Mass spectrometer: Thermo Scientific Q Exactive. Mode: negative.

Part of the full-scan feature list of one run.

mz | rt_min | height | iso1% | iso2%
224.067 | 8.15 | 3.2e5 | 14 | -
173.004 | 8.16 | 5.9e5 | - | -
116.972 | 8.16 | 4.2e5 | - | -
305.056 | 8.16 | 3.1e5 | - | -
194.045 | 8.16 | 1.6e5 | - | -
208.985 | 8.17 | 7.3e5 | 7 | 33
135.894 | 8.17 | 1.9e5 | - | -
329.152 | 8.17 | 1.9e5 | - | -
197.042 | 8.17 | 1.7e5 | - | -
220.032 | 8.17 | 1.3e5 | - | -
294.032 | 8.19 | 3.4e5 | - | -
101.061 | 8.19 | 3.7e5 | - | -
223.028 | 8.19 | 3.1e5 | - | -
373.034 | 8.19 | 1.4e5 | - | -
256.039 | 8.20 | 1.8e5 | 14 | -
106.041 | 8.20 | 1.3e5 | - | -
171.102 | 8.20 | 1.3e5 | - | -
225.026 | 8.23 | 2.9e5 | - | -
114.019 | 8.23 | 1.3e5 | - | -
94.980 | 8.24 | 5.8e5 | - | -
136.891 | 8.24 | 5.0e5 | - | -
197.808 | 8.26 | 2.1e5 | - | -
243.134 | 8.26 | 2.0e5 | 13 | -
632.300 | 8.28 | 3.4e5 | 35 | -
321.051 | 8.28 | 1.6e5 | - | -
138.019 | 8.31 | 3.5e5 | - | -
273.066 | 8.32 | 3.9e5 | - | -
156.018 | 8.34 | 1.8e5 | - | -
97.965 | 8.34 | 1.5e5 | - | -
155.009 | 8.35 | 2.9e5 | - | -
111.020 | 8.37 | 2.5e5 | - | -
143.107 | 8.37 | 3.1e5 | - | -
115.076 | 8.37 | 2.9e5 | - | -
130.051 | 8.37 | 2.8e5 | - | -
129.055 | 8.37 | 2.1e5 | - | -
309.043 | 8.39 | 2.4e5 | - | -
195.810 | 8.39 | 1.6e5 | - | -
252.044 | 8.39 | 1.3e5 | - | -
276.066 | 8.40 | 2.1e5 | - | -
88.998 | 8.48 | 1.4e5 | - | -
176.002 | 8.49 | 1.8e5 | - | -
127.001 | 8.49 | 1.4e5 | - | -
103.006 | 8.50 | 1.9e5 | - | -
307.112 | 8.51 | 1.5e5 | 14 | -
83.025 | 8.51 | 4.7e5 | - | -
185.043 | 8.53 | 1.5e5 | - | -
89.050 | 8.53 | 1.5e5 | - | -
88.997 | 8.54 | 2.0e5 | - | -
90.027 | 8.55 | 4.4e5 | - | -
92.034 | 8.57 | 1.2e5 | - | -
103.074 | 8.58 | 2.0e5 | - | -
250.047 | 8.61 | 2.1e5 | - | -
197.808 | 8.62 | 3.0e5 | - | -
195.810 | 8.62 | 2.0e5 | - | -
199.805 | 8.62 | 1.5e5 | - | -
99.009 | 8.62 | 4.2e5 | - | -
267.073 | 8.63 | 4.6e5 | - | -
89.052 | 8.63 | 1.3e5 | - | -
174.016 | 8.63 | 2.4e5 | - | -
186.103 | 8.64 | 3.2e5 | - | -
144.103 | 8.65 | 1.7e5 | - | -
151.026 | 8.65 | 4.8e5 | 7 | -
164.138 | 8.68 | 3.5e5 | - | -
217.997 | 8.68 | 1.4e5 | - | -
130.087 | 8.70 | 3.2e5 | - | -
88.040 | 8.70 | 2.7e5 | - | -
164.004 | 8.72 | 4.0e5 | - | -
130.051 | 8.73 | 3.2e5 | 11 | -
123.902 | 8.73 | 3.6e5 | - | -
125.900 | 8.73 | 1.2e5 | - | -
218.208 | 8.75 | 4.3e5 | - | -
217.998 | 8.76 | 4.2e5 | - | -
130.051 | 8.76 | 2.3e5 | - | -
119.035 | 8.76 | 1.9e5 | - | -
88.040 | 8.78 | 5.5e5 | - | -
92.928 | 8.78 | 3.6e5 | - | -
219.077 | 8.78 | 1.6e5 | - | -
217.119 | 8.78 | 1.5e5 | - | -
125.900 | 8.79 | 1.4e5 | - | -
164.139 | 8.80 | 4.4e5 | 10 | -
278.058 | 8.80 | 1.6e5 | - | -
146.082 | 8.81 | 8.1e5 | - | -
303.080 | 8.81 | 6.2e5 | - | -
164.004 | 8.81 | 5.2e5 | 10 | -
123.902 | 8.81 | 4.0e5 | - | -
445.199 | 8.81 | 2.1e5 | 24 | -
400.054 | 8.81 | 1.3e5 | - | -
164.137 | 8.81 | 5.0e5 | - | -
322.077 | 8.81 | 3.4e5 | 13 | -
135.971 | 8.81 | 1.4e5 | - | -
300.106 | 8.82 | 1.9e5 | - | -
276.061 | 8.82 | 4.2e5 | - | -
88.040 | 8.83 | 5.9e5 | - | -
220.107 | 8.84 | 6.2e5 | 13 | -
218.001 | 8.84 | 6.1e5 | 10 | -
125.900 | 8.84 | 1.6e5 | - | -
217.997 | 8.85 | 4.4e5 | - | -
164.002 | 8.85 | 4.2e5 | - | -
303.029 | 8.86 | 5.1e5 | 16 | -
101.060 | 8.87 | 3.2e5 | - | -
117.019 | 8.88 | 2.2e5 | - | -
218.203 | 8.89 | 3.8e5 | - | -
92.928 | 8.89 | 3.9e5 | - | -
164.005 | 8.91 | 7.0e5 | - | -
130.133 | 8.91 | 3.9e5 | - | -
217.997 | 8.91 | 2.5e5 | - | -
164.138 | 8.92 | 7.3e5 | - | -
105.989 | 8.93 | 9.8e5 | - | -
130.135 | 8.93 | 6.1e5 | - | -
115.040 | 8.95 | 4.1e5 | - | -
218.001 | 8.95 | 2.1e5 | - | -
101.061 | 8.95 | 3.1e5 | - | -
164.002 | 8.96 | 5.3e5 | 15 | -
199.037 | 8.96 | 5.2e5 | 7 | -
116.050 | 8.96 | 3.5e5 | - | -
87.009 | 8.96 | 2.8e5 | - | -
164.004 | 8.97 | 7.6e5 | 10 | -
130.040 | 8.97 | 6.6e5 | 7 | -
246.074 | 8.97 | 6.8e5 | - | -
239.059 | 8.97 | 1.3e5 | - | -
92.928 | 8.98 | 4.0e5 | - | -
166.075 | 8.99 | 2.4e5 | 19 | -
73.029 | 8.99 | 4.2e5 | - | -
130.041 | 9.00 | 7.7e5 | - | -
164.006 | 9.00 | 7.4e5 | 10 | -
114.936 | 9.01 | 1.6e5 | - | -
285.085 | 9.01 | 1.4e5 | - | -
158.061 | 9.03 | 3.1e5 | - | -
125.900 | 9.04 | 2.0e5 | - | -
73.029 | 9.04 | 4.1e5 | - | -
119.947 | 9.05 | 5.0e5 | - | -
112.985 | 9.05 | 1.5e5 | - | -
130.039 | 9.05 | 8.6e5 | - | -
302.106 | 9.05 | 7.2e5 | - | -
260.059 | 9.05 | 4.3e5 | - | -
222.030 | 9.05 | 2.9e5 | 10 | -
210.931 | 9.05 | 2.5e5 | - | -
196.994 | 9.05 | 2.1e5 | - | -
317.148 | 9.05 | 1.9e5 | - | -
217.998 | 9.05 | 1.7e5 | - | -
261.041 | 9.05 | 1.7e5 | - | -
249.049 | 9.05 | 1.2e5 | - | -
115.040 | 9.06 | 4.0e5 | - | -
165.068 | 9.06 | 2.7e5 | - | -
200.048 | 9.06 | 2.3e5 | - | -
284.096 | 9.06 | 1.7e5 | - | -
119.050 | 9.06 | 1.4e5 | - | -
209.949 | 9.06 | 5.7e5 | 16 | 15
92.928 | 9.06 | 4.0e5 | - | -
121.944 | 9.06 | 2.0e5 | - | -
182.929 | 9.06 | 1.9e5 | - | -
100.004 | 9.07 | 1.5e5 | - | -
106.041 | 9.07 | 2.0e5 | - | -
74.024 | 9.08 | 1.4e5 | - | -
144.045 | 9.08 | 2.1e5 | - | -
154.947 | 9.08 | 1.6e5 | - | -
103.040 | 9.09 | 3.0e5 | - | -
88.040 | 9.09 | 2.1e5 | - | -
156.990 | 9.09 | 5.2e5 | - | -
116.035 | 9.09 | 3.9e5 | - | -
200.023 | 9.09 | 2.9e5 | - | -
168.066 | 9.11 | 2.5e5 | - | -
74.024 | 9.11 | 2.1e5 | - | -
286.911 | 9.11 | 1.5e5 | - | -
164.005 | 9.11 | 7.1e5 | - | -
161.065 | 9.11 | 2.1e5 | - | -
218.001 | 9.11 | 1.8e5 | - | -
164.140 | 9.12 | 5.5e5 | 9 | -
87.009 | 9.12 | 3.0e5 | - | -
85.999 | 9.12 | 6.7e5 | - | -
152.995 | 9.12 | 3.8e5 | - | -
137.035 | 9.12 | 1.9e5 | - | -
74.024 | 9.13 | 2.2e5 | - | -
165.022 | 9.13 | 1.3e5 | - | -
83.025 | 9.13 | 4.6e5 | - | -
260.023 | 9.14 | 2.2e5 | - | -
286.088 | 9.14 | 1.3e5 | - | -
235.953 | 9.15 | 4.7e5 | - | -
278.000 | 9.15 | 3.2e5 | - | -
172.957 | 9.15 | 3.1e5 | - | -
271.047 | 9.15 | 2.0e5 | - | -
221.030 | 9.15 | 1.5e5 | - | -
250.111 | 9.16 | 6.0e5 | - | -
208.934 | 9.16 | 5.9e5 | - | -
224.165 | 9.16 | 4.8e5 | - | -
103.040 | 9.16 | 3.1e5 | - | -
191.019 | 9.16 | 2.8e5 | - | -
175.001 | 9.16 | 2.4e5 | - | -
250.981 | 9.16 | 2.5e5 | - | -
215.065 | 9.16 | 1.5e5 | - | -
130.051 | 9.17 | 9.4e5 | - | -
115.040 | 9.17 | 4.1e5 | - | -
124.984 | 9.17 | 3.7e5 | - | -
183.037 | 9.17 | 1.3e5 | - | -
173.004 | 9.17 | 5.8e5 | - | -
407.038 | 9.17 | 1.7e5 | - | -
167.013 | 9.17 | 1.4e5 | - | -
130.133 | 9.18 | 8.9e5 | - | -
188.046 | 9.18 | 2.5e5 | - | -
215.014 | 9.18 | 1.6e5 | - | -
117.019 | 9.19 | 2.5e5 | - | -
202.025 | 9.19 | 1.5e5 | - | -
217.003 | 9.20 | 8.4e5 | - | -
111.008 | 9.20 | 1.4e5 | - | -
215.103 | 9.20 | 3.4e5 | 12 | -
203.023 | 9.20 | 1.9e5 | - | -
106.041 | 9.21 | 1.5e5 | - | -
132.867 | 9.22 | 2.3e5 | - | -
173.009 | 9.22 | 2.6e5 | - | -
134.865 | 9.22 | 1.6e5 | - | -
321.130 | 9.22 | 1.5e5 | - | -
180.981 | 9.23 | 1.6e5 | - | -
74.024 | 9.23 | 3.4e5 | - | -
190.035 | 9.23 | 2.5e5 | - | -
125.900 | 9.23 | 2.1e5 | - | -
350.084 | 9.24 | 8.4e5 | 16 | -
226.012 | 9.24 | 4.0e5 | - | -
164.003 | 9.24 | 3.2e5 | - | -
164.137 | 9.24 | 3.0e5 | - | -
253.031 | 9.24 | 2.0e5 | - | -
322.114 | 9.24 | 1.4e5 | - | -
102.019 | 9.24 | 1.9e5 | - | -
111.020 | 9.24 | 1.5e5 | - | -
96.960 | 9.25 | 1.8e5 | - | -
173.093 | 9.25 | 4.5e5 | - | -
142.998 | 9.25 | 4.3e5 | - | -
237.209 | 9.25 | 2.1e5 | - | -
236.004 | 9.25 | 2.0e5 | - | -
294.094 | 9.25 | 1.9e5 | - | -
687.131 | 9.26 | 3.6e5 | 23 | -
125.900 | 9.26 | 1.9e5 | - | -
313.086 | 9.26 | 1.6e5 | - | -
147.030 | 9.26 | 1.2e5 | - | -
185.022 | 9.27 | 7.9e5 | - | -
123.902 | 9.27 | 5.9e5 | - | -
196.061 | 9.27 | 2.6e5 | - | -
139.051 | 9.27 | 2.5e5 | - | -
203.103 | 9.27 | 1.9e5 | - | -
145.025 | 9.27 | 1.8e5 | - | -
177.040 | 9.27 | 1.6e5 | - | -
334.093 | 9.27 | 1.4e5 | - | -
126.019 | 9.27 | 3.9e5 | - | -
125.900 | 9.27 | 1.7e5 | - | -
99.045 | 9.28 | 2.4e5 | - | -
259.119 | 9.28 | 1.7e5 | - | -
307.040 | 9.28 | 1.4e5 | - | -
197.082 | 9.28 | 1.3e5 | - | -
261.028 | 9.28 | 5.3e5 | - | -
317.048 | 9.28 | 3.4e5 | - | -
181.029 | 9.28 | 2.2e5 | - | -
171.066 | 9.28 | 1.9e5 | - | -
527.133 | 9.28 | 1.7e5 | 24 | -
320.062 | 9.28 | 1.6e5 | - | -
238.089 | 9.28 | 1.5e5 | - | -
475.189 | 9.28 | 1.5e5 | - | -
359.026 | 9.28 | 1.4e5 | - | -
698.122 | 9.29 | 7.4e5 | - | -
173.081 | 9.29 | 5.3e5 | 9 | -
344.098 | 9.29 | 4.6e5 | 20 | -
158.020 | 9.29 | 4.3e5 | - | -
575.142 | 9.29 | 4.0e5 | 27 | -
221.066 | 9.29 | 2.7e5 | - | -
88.004 | 9.29 | 2.6e5 | - | -
306.040 | 9.29 | 2.5e5 | - | -
336.842 | 9.29 | 2.4e5 | - | -
215.067 | 9.29 | 2.0e5 | - | -
598.169 | 9.29 | 1.6e5 | - | -
217.102 | 9.29 | 1.6e5 | - | -
319.094 | 9.29 | 1.5e5 | - | -
206.030 | 9.29 | 1.5e5 | - | -
419.047 | 9.29 | 1.4e5 | - | -
159.066 | 9.29 | 1.3e5 | - | -
597.124 | 9.29 | 1.3e5 | - | -
244.130 | 9.29 | 1.3e5 | - | -
82.030 | 9.29 | 1.2e5 | - | -
112.040 | 9.30 | 5.0e5 | - | -
111.020 | 9.30 | 1.8e5 | - | -
116.928 | 9.30 | 6.1e5 | - | -
135.030 | 9.30 | 5.3e5 | - | -
145.050 | 9.30 | 2.9e5 | - | -
203.067 | 9.30 | 2.0e5 | - | -
217.083 | 9.30 | 1.5e5 | - | -
105.019 | 9.30 | 1.4e5 | - | -
176.028 | 9.30 | 1.3e5 | - | -
306.048 | 9.31 | 3.7e5 | - | -
131.035 | 9.31 | 1.2e5 | - | -
165.019 | 9.31 | 3.4e5 | 13 | -
196.072 | 9.31 | 2.2e5 | - | -
127.990 | 9.31 | 1.8e5 | - | -
699.125 | 9.31 | 1.7e5 | - | -
333.043 | 9.31 | 1.5e5 | - | -
125.900 | 9.31 | 1.3e5 | - | -
286.141 | 9.31 | 1.2e5 | - | -
114.936 | 9.31 | 1.2e5 | - | -
73.029 | 9.32 | 4.0e5 | - | -
250.067 | 9.32 | 2.2e5 | - | -
144.030 | 9.32 | 9.3e5 | - | -
436.969 | 9.32 | 5.9e5 | - | -
279.094 | 9.33 | 3.1e5 | - | -
342.083 | 9.33 | 1.5e5 | - | -
165.040 | 9.33 | 1.4e5 | - | -
125.900 | 9.33 | 1.4e5 | - | -
158.939 | 9.33 | 2.4e5 | - | -
199.969 | 9.35 | 5.0e5 | - | -
73.029 | 9.35 | 4.8e5 | - | -
101.061 | 9.35 | 3.3e5 | - | -
146.024 | 9.35 | 1.2e5 | - | -
132.900 | 9.36 | 5.0e5 | - | -
295.050 | 9.36 | 2.1e5 | - | -
395.002 | 9.36 | 1.9e5 | - | -
99.926 | 9.36 | 1.5e5 | - | -
155.865 | 9.36 | 1.2e5 | - | -
117.928 | 9.36 | 1.4e5 | - | -
153.868 | 9.37 | 1.8e5 | - | -
137.891 | 9.37 | 3.6e5 | - | -
142.998 | 9.37 | 3.3e5 | - | -
129.092 | 9.38 | 1.8e5 | - | -
83.025 | 9.38 | 3.6e5 | - | -
106.041 | 9.38 | 1.4e5 | - | -
87.045 | 9.40 | 2.7e5 | - | -
322.069 | 9.40 | 2.1e5 | - | -
156.001 | 9.40 | 1.6e5 | - | -
194.905 | 9.41 | 2.5e5 | - | -
254.015 | 9.42 | 8.0e5 | - | -
73.029 | 9.42 | 5.0e5 | - | -
134.844 | 9.42 | 1.5e5 | - | -
228.000 | 9.42 | 1.4e5 | - | -
94.925 | 9.43 | 2.9e5 | - | -
236.052 | 9.43 | 1.5e5 | - | -
119.947 | 9.44 | 4.2e5 | - | -
106.041 | 9.44 | 1.7e5 | - | -
85.999 | 9.45 | 5.9e5 | - | -
76.970 | 9.45 | 2.2e5 | - | -
155.046 | 9.45 | 1.3e5 | - | -
130.043 | 9.46 | 1.3e5 | - | -
173.056 | 9.47 | 5.7e5 | - | -
85.999 | 9.47 | 4.8e5 | - | -
92.928 | 9.47 | 5.7e5 | - | -
131.138 | 9.47 | 2.4e5 | - | -
101.061 | 9.48 | 3.2e5 | - | -
156.018 | 9.48 | 1.4e5 | - | -
223.028 | 9.48 | 1.3e5 | - | -
283.264 | 9.49 | 3.4e5 | - | -
199.170 | 9.49 | 2.1e5 | - | -
73.029 | 9.49 | 4.9e5 | - | -
119.947 | 9.49 | 4.6e5 | - | -
228.064 | 9.50 | 1.7e5 | - | -
255.232 | 9.50 | 6.6e5 | - | -
124.984 | 9.50 | 2.2e5 | - | -
219.175 | 9.50 | 1.4e5 | - | -
94.925 | 9.51 | 4.0e5 | - | -
171.139 | 9.51 | 2.7e5 | - | -
166.064 | 9.51 | 1.7e5 | - | -
242.078 | 9.52 | 7.4e5 | 11 | -
119.947 | 9.52 | 4.6e5 | - | -
278.054 | 9.52 | 1.8e5 | - | -
130.957 | 9.52 | 1.8e5 | - | -
373.172 | 9.52 | 1.4e5 | - | -
116.928 | 9.53 | 6.7e5 | - | -
131.084 | 9.54 | 8.9e5 | - | -
268.122 | 9.54 | 4.6e5 | - | -
175.001 | 9.54 | 3.3e5 | - | -
265.074 | 9.54 | 2.4e5 | - | -
86.024 | 9.54 | 1.3e5 | - | -
121.014 | 9.54 | 1.2e5 | - | -
294.179 | 9.55 | 2.3e5 | - | -
243.062 | 9.55 | 1.2e5 | - | -
73.029 | 9.56 | 5.4e5 | - | -
173.004 | 9.57 | 9.0e5 | - | -
261.181 | 9.57 | 5.6e5 | 16 | -
188.046 | 9.57 | 5.4e5 | - | -
190.043 | 9.57 | 1.8e5 | - | -
318.061 | 9.57 | 1.8e5 | - | -
250.111 | 9.57 | 2.0e5 | - | -
119.947 | 9.58 | 4.8e5 | - | -
170.079 | 9.58 | 1.2e5 | - | -
128.035 | 9.58 | 6.8e5 | - | -
115.076 | 9.58 | 2.8e5 | - | -
131.139 | 9.58 | 2.0e5 | - | -
283.163 | 9.59 | 6.8e5 | - | -
132.093 | 9.59 | 5.0e5 | - | -
267.090 | 9.59 | 1.9e5 | - | -
94.925 | 9.60 | 4.1e5 | - | -
211.946 | 9.61 | 1.2e5 | - | -
329.152 | 9.61 | 1.8e5 | - | -
250.981 | 9.61 | 1.3e5 | - | -
92.928 | 9.62 | 6.0e5 | - | -
83.025 | 9.62 | 3.0e5 | - | -
182.929 | 9.62 | 2.3e5 | - | -
221.990 | 9.63 | 8.6e5 | 9 | -
343.053 | 9.63 | 8.0e5 | - | -
106.041 | 9.63 | 2.2e5 | - | -
379.030 | 9.63 | 1.3e5 | - | -
94.925 | 9.65 | 3.9e5 | - | -
208.934 | 9.66 | 3.7e5 | - | -
121.944 | 9.66 | 1.8e5 | - | -
209.949 | 9.66 | 8.6e5 | 13 | -
94.925 | 9.67 | 4.0e5 | - | -
101.061 | 9.67 | 3.1e5 | - | -
210.931 | 9.67 | 1.6e5 | - | -
